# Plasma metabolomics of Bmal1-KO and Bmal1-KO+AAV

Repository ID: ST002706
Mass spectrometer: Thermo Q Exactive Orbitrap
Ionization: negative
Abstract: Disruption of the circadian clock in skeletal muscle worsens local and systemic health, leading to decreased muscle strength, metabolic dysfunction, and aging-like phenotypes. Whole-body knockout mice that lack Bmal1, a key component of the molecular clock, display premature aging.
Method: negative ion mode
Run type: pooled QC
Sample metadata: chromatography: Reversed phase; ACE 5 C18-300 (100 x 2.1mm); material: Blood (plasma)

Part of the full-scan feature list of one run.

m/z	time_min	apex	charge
181.227	0.61	2.3e4	-
522.849	0.61	2.1e4	-
460.878	0.61	2.0e4	-
358.920	0.61	2.0e4	-
584.823	0.61	2.0e4	-
166.958	0.61	1.5e5	-
500.799	0.61	9.0e4	-
218.946	0.61	7.3e4	-
406.878	0.61	7.0e4	-
508.841	0.61	6.5e4	-
326.937	0.61	6.4e4	-
302.927	0.61	5.3e4	-
502.860	0.61	4.4e4	-
358.887	0.61	4.1e4	-
494.855	0.61	4.1e4	-
338.886	0.61	4.1e4	-
499.800	0.61	3.3e4	-
472.874	0.61	3.2e4	-
145.941	0.61	2.8e4	-
156.929	0.61	2.7e4	-
478.807	0.61	2.3e4	-
480.843	0.61	2.2e4	-
116.986	0.61	2.2e4	-
497.801	0.61	2.2e4	-
398.855	0.61	2.1e4	-
364.889	0.61	2.1e4	-
568.786	0.61	2.0e4	-
198.922	0.61	1.9e4	-
266.959	0.61	1.6e5	1
372.902	0.61	1.6e5	-
268.898	0.61	1.5e5	-
222.899	0.61	1.4e5	-
286.913	0.61	1.2e5	-
532.813	0.61	1.1e5	-
166.924	0.61	1.0e5	-
468.850	0.61	8.3e4	-
262.936	0.61	7.6e4	-
191.931	0.61	5.7e4	-
516.838	0.61	5.6e4	-
350.909	0.61	5.2e4	1
294.884	0.61	4.6e4	-
366.885	0.61	4.3e4	-
496.848	0.61	4.0e4	-
349.885	0.61	4.0e4	-
498.799	0.61	4.0e4	-
440.889	0.61	4.0e4	-
486.816	0.61	3.8e4	-
216.930	0.61	3.5e4	-
536.837	0.61	3.2e4	-
480.803	0.61	3.2e4	-
244.913	0.61	3.1e4	-
600.801	0.61	3.1e4	-
134.875	0.61	3.0e4	-
486.881	0.61	3.0e4	-
564.831	0.61	2.9e4	-
392.827	0.61	2.8e4	-
416.872	0.61	2.7e4	-
298.909	0.61	2.7e4	-
430.861	0.61	2.6e4	-
147.942	0.61	2.4e4	-
438.862	0.61	2.3e4	-
189.931	0.61	2.3e4	-
512.819	0.61	2.3e4	-
138.870	0.61	2.1e4	-
384.900	0.62	1.6e5	-
322.929	0.62	1.6e5	-
434.872	0.62	1.5e5	-
226.947	0.62	1.4e5	-
401.856	0.62	1.1e5	-
470.844	0.62	1.0e5	-
306.925	0.62	1.0e5	-
262.869	0.62	9.0e4	-
418.895	0.62	8.8e4	1
442.853	0.62	8.4e4	-
316.915	0.62	8.0e4	-
482.842	0.62	7.2e4	-
130.965	0.62	7.0e4	-
399.857	0.62	6.8e4	-
300.939	0.62	6.7e4	-
246.925	0.62	6.2e4	-
379.879	0.62	6.1e4	-
474.869	0.62	5.9e4	-
448.866	0.62	5.9e4	-
308.906	0.62	4.9e4	-
351.884	0.62	4.9e4	-
248.933	0.62	4.5e4	-
432.884	0.62	4.4e4	-
542.852	0.62	4.2e4	-
142.950	0.62	4.1e4	-
224.908	0.62	3.9e4	-
385.879	0.62	3.8e4	-
354.866	0.62	3.6e4	-
480.876	0.62	3.6e4	-
420.871	0.62	3.3e4	-
150.947	0.62	3.2e4	-
518.834	0.62	3.2e4	-
572.811	0.62	3.1e4	-
662.773	0.62	3.0e4	-
548.787	0.62	3.0e4	-
204.924	0.62	2.8e4	-
